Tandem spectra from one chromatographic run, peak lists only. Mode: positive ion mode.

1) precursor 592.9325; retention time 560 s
peak_list = {127.112: 3, 171.138: 100, 172.142: 12, 177.114: 2, 215.165: 2, 289.162: 2, 333.189: 3, 377.213: 6}

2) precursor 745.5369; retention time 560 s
peak_list = {115.112: 35, 117.092: 25, 173.154: 100, 231.196: 21, 233.176: 20, 309.279: 55, 369.263: 18, 371.240: 18, 487.320: 17, 743.544: 17}

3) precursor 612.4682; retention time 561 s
peak_list = {89.058: 4, 127.111: 5, 133.087: 11, 171.138: 100, 172.142: 18, 199.168: 11, 255.235: 6, 307.269: 5, 329.211: 14, 610.455: 5}

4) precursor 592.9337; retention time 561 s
peak_list = {89.060: 3, 127.111: 3, 133.086: 3, 171.138: 100, 172.142: 18, 177.113: 3, 215.164: 3, 333.189: 3}

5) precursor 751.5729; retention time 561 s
peak_list = {115.112: 40, 117.092: 38, 173.154: 100, 174.157: 13, 175.135: 19, 231.197: 39, 233.176: 24, 369.262: 13, 371.242: 14, 429.283: 13}

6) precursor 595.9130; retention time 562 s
peak_list = {127.110: 5, 133.087: 7, 171.138: 100, 172.142: 12, 183.095: 4, 184.890: 4, 310.307: 7, 377.213: 5, 593.473: 15, 595.912: 59}

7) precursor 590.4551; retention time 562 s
peak_list = {109.100: 5, 127.113: 6, 133.086: 4, 171.138: 100, 172.143: 9, 215.166: 5, 275.162: 4, 281.248: 4, 333.181: 4, 587.546: 3}

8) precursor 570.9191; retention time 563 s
peak_list = {89.060: 3, 127.113: 5, 171.138: 100, 172.141: 14, 173.144: 3, 177.111: 3, 199.172: 3, 289.164: 3, 377.218: 3, 569.305: 3}

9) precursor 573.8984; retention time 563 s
peak_list = {171.139: 83, 172.143: 18, 173.140: 7, 287.161: 10, 289.174: 9, 290.178: 5, 303.221: 7, 378.214: 6, 463.253: 5, 573.900: 100}

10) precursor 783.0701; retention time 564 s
peak_list = {115.112: 75, 117.092: 26, 173.153: 100, 231.196: 37, 233.175: 22, 281.249: 22, 371.239: 15, 427.307: 20, 429.280: 24, 487.330: 18}

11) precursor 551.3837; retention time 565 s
peak_list = {123.045: 6, 127.111: 8, 171.138: 100, 172.142: 14, 264.268: 9, 377.224: 6, 463.239: 7, 549.405: 6, 549.444: 18, 551.381: 94}

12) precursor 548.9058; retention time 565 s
peak_list = {87.977: 6, 127.109: 10, 133.085: 7, 171.138: 100, 172.143: 28, 289.178: 7, 333.191: 8, 383.315: 6, 546.388: 7, 547.390: 7}

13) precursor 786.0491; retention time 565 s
peak_list = {115.111: 2, 117.091: 3, 173.153: 9, 185.135: 3, 231.194: 4, 311.220: 2, 369.258: 2, 429.284: 3, 784.539: 2, 786.049: 100}

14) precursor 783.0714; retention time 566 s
peak_list = {115.111: 38, 117.091: 32, 173.154: 100, 174.157: 15, 214.156: 18, 231.196: 40, 233.173: 14, 369.260: 14, 371.242: 15, 429.284: 17}

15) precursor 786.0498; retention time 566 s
peak_list = {115.112: 3, 117.092: 2, 173.154: 8, 185.134: 2, 214.155: 2, 231.195: 4, 289.236: 1, 369.262: 2, 371.244: 2, 786.050: 100}

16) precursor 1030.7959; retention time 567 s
peak_list = {117.093: 4, 133.086: 5, 171.138: 100, 172.142: 10, 177.111: 3, 215.164: 5, 221.138: 2, 303.218: 3, 341.342: 3, 1030.795: 21}

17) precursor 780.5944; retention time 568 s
peak_list = {115.112: 32, 117.091: 29, 173.154: 100, 175.134: 18, 199.169: 52, 231.196: 45, 233.174: 23, 371.239: 14, 427.302: 11, 429.283: 14}

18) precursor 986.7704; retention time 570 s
peak_list = {101.058: 15, 117.091: 19, 133.085: 13, 171.138: 100, 172.143: 22, 175.133: 17, 233.183: 18, 253.289: 13, 291.212: 17, 986.769: 21}

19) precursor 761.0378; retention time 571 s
peak_list = {117.092: 2, 133.086: 4, 177.113: 4, 199.169: 100, 200.172: 16, 243.193: 3, 333.187: 4, 355.070: 4, 377.215: 4, 761.037: 3}

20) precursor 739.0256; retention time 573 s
peak_list = {89.060: 3, 133.086: 4, 177.111: 3, 199.170: 100, 200.173: 13, 243.197: 3, 255.232: 2, 333.188: 4, 377.211: 3, 739.017: 3}

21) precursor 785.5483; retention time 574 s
peak_list = {115.112: 4, 117.089: 3, 173.154: 11, 175.134: 3, 231.195: 5, 371.242: 2, 387.272: 5, 429.284: 3, 783.553: 2, 785.549: 100}

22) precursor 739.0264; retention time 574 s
peak_list = {133.086: 4, 155.141: 3, 177.113: 3, 199.170: 100, 200.173: 19, 243.196: 3, 283.263: 3, 289.159: 3, 333.189: 4, 739.019: 3}

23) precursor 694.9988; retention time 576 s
peak_list = {133.085: 8, 199.170: 100, 200.173: 13, 201.173: 3, 283.261: 3, 309.279: 9, 311.293: 3, 333.187: 5, 377.214: 5, 693.490: 5}

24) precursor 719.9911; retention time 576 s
peak_list = {199.170: 100, 200.172: 15, 255.232: 26, 283.263: 17, 333.191: 8, 337.308: 7, 377.209: 8, 717.515: 13, 717.560: 6, 719.991: 63}

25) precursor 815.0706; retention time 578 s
peak_list = {115.112: 3, 171.138: 9, 172.141: 3, 173.154: 12, 185.135: 2, 214.155: 4, 231.195: 6, 371.241: 3, 429.282: 2, 815.070: 100}

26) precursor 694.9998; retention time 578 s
peak_list = {133.086: 4, 177.113: 5, 199.170: 100, 200.173: 13, 283.261: 4, 309.278: 15, 310.281: 10, 311.294: 12, 312.297: 5, 333.190: 7}

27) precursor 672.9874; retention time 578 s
peak_list = {133.085: 3, 177.112: 4, 199.169: 100, 200.174: 14, 283.262: 2, 289.162: 3, 333.186: 4, 377.215: 4}

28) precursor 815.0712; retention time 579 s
peak_list = {115.112: 5, 117.091: 2, 171.138: 2, 173.154: 9, 174.157: 1, 185.135: 1, 214.156: 2, 231.196: 4, 429.282: 2, 815.071: 100}

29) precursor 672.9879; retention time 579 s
peak_list = {177.114: 4, 199.170: 100, 200.173: 13, 201.177: 2, 243.192: 2, 255.232: 3, 333.189: 3, 345.243: 2, 361.235: 2, 377.217: 4}

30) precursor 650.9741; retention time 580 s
peak_list = {133.086: 3, 199.170: 100, 200.173: 15, 269.249: 2, 289.163: 3, 333.188: 5, 377.216: 3, 421.242: 2}

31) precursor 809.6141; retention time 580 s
peak_list = {115.112: 36, 117.090: 18, 173.154: 100, 175.133: 21, 231.196: 28, 233.174: 26, 289.237: 9, 311.219: 11, 371.242: 13, 429.282: 15}

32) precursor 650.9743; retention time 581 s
peak_list = {133.087: 3, 155.145: 3, 177.113: 2, 199.170: 100, 200.173: 18, 333.189: 4, 377.214: 3, 647.470: 2, 649.415: 2}

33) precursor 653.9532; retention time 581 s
peak_list = {133.087: 6, 199.169: 100, 200.172: 19, 255.232: 7, 283.264: 5, 289.163: 10, 377.215: 10, 651.526: 6, 651.696: 6, 653.952: 51}

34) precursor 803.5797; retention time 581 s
peak_list = {115.112: 42, 117.091: 60, 173.153: 100, 174.158: 16, 231.197: 35, 233.174: 20, 281.251: 15, 369.255: 20, 800.599: 22, 801.578: 32}

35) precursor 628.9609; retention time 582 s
peak_list = {95.086: 3, 177.111: 4, 199.170: 100, 200.172: 16, 283.260: 5, 289.165: 3, 317.172: 3, 333.187: 6, 345.240: 4, 561.442: 4}

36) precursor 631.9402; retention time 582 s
peak_list = {155.144: 5, 199.170: 100, 200.174: 18, 233.078: 5, 283.239: 5, 283.265: 19, 333.192: 6, 561.453: 6, 629.505: 5, 631.939: 47}

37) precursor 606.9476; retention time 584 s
peak_list = {89.061: 4, 133.087: 2, 155.145: 3, 177.111: 3, 199.170: 100, 200.173: 12, 287.147: 2, 289.161: 2, 333.191: 3, 604.415: 3}

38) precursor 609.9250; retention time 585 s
peak_list = {137.133: 12, 157.121: 10, 199.169: 100, 200.172: 27, 309.275: 8, 333.190: 12, 399.274: 8, 486.349: 8, 607.489: 42, 609.930: 69}

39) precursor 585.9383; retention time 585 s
peak_list = {161.021: 5, 199.169: 100, 200.173: 21, 201.177: 8, 283.263: 7, 303.187: 6, 329.171: 7, 333.190: 5, 419.198: 6, 583.486: 7}

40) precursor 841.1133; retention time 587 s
peak_list = {115.111: 42, 117.091: 36, 173.155: 100, 175.134: 22, 231.195: 42, 255.157: 29, 283.261: 28, 371.241: 22, 429.282: 25, 837.641: 32}

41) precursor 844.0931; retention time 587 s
peak_list = {115.112: 5, 173.153: 20, 185.135: 4, 231.196: 7, 311.220: 3, 313.197: 4, 371.247: 4, 487.318: 6, 841.601: 7, 844.093: 100}

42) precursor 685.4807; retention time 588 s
peak_list = {117.093: 6, 283.262: 7, 311.295: 7, 371.248: 6, 447.290: 8, 617.513: 6, 682.523: 10, 682.992: 7, 683.472: 10, 683.543: 100}

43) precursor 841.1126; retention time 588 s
peak_list = {115.112: 41, 117.093: 27, 173.155: 100, 231.197: 72, 233.176: 19, 255.231: 19, 283.260: 15, 371.244: 15, 429.284: 19, 838.647: 20}

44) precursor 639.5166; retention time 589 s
peak_list = {255.233: 6, 256.231: 5, 283.262: 9, 309.280: 7, 311.299: 4, 636.436: 3, 637.460: 8, 637.535: 10, 637.962: 6, 639.517: 100}

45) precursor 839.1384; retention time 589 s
peak_list = {115.112: 31, 117.090: 21, 173.155: 100, 175.134: 18, 214.156: 15, 231.195: 44, 233.174: 23, 255.233: 30, 371.246: 14, 429.285: 17}

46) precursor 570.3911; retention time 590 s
peak_list = {95.089: 6, 173.151: 14, 199.172: 7, 231.196: 6, 283.264: 6, 284.263: 7, 427.308: 11, 429.276: 6, 563.372: 12, 570.394: 100}

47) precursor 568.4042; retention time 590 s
peak_list = {173.158: 100, 183.086: 51, 283.268: 53, 310.286: 53, 311.308: 53, 369.263: 52, 429.282: 53, 563.370: 58, 565.910: 64, 566.406: 72}

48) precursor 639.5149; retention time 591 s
peak_list = {172.137: 7, 255.234: 8, 283.267: 6, 298.281: 7, 299.163: 9, 637.457: 13, 637.532: 30, 637.782: 6, 637.951: 7, 639.520: 100}

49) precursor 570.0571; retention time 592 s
peak_list = {115.109: 9, 171.017: 6, 173.153: 7, 283.261: 7, 311.220: 7, 383.319: 19, 384.323: 7, 429.282: 11, 565.289: 8, 570.055: 100}

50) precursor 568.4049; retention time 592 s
peak_list = {133.088: 55, 172.136: 53, 173.133: 52, 199.170: 73, 273.172: 58, 371.228: 100, 383.177: 53, 429.276: 57, 445.319: 56, 505.338: 73}

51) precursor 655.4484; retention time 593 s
peak_list = {117.089: 10, 259.122: 8, 283.264: 18, 309.283: 9, 311.295: 9, 312.294: 9, 317.173: 49, 587.466: 24, 588.461: 10, 653.531: 100}

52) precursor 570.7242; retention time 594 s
peak_list = {137.134: 8, 155.143: 47, 283.266: 8, 295.894: 10, 343.992: 7, 381.195: 8, 383.317: 55, 384.318: 19, 505.334: 8, 570.726: 100}

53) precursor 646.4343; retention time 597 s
peak_list = {255.235: 14, 377.221: 13, 383.312: 48, 405.300: 38, 406.301: 12, 577.442: 100, 578.382: 11, 578.445: 76, 579.446: 23, 643.478: 17}

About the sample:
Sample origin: Homo sapiens
Instrument: maXis
Preparation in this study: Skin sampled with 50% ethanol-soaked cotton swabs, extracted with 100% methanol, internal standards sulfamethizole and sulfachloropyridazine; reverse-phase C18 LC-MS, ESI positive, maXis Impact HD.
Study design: Skin swab metabolomics from transplant recipients on immunosuppressant therapy. Swabs were taken from face, hand and axilla at two visits (clinic ). The design supports comparing body sites within the same subjects.
Treatment: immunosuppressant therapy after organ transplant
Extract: methanol 100%
Method: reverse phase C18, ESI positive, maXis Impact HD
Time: lab visit
Side: Left
Material: face skin swab
Clinical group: transplant recipients, chronic illness
Data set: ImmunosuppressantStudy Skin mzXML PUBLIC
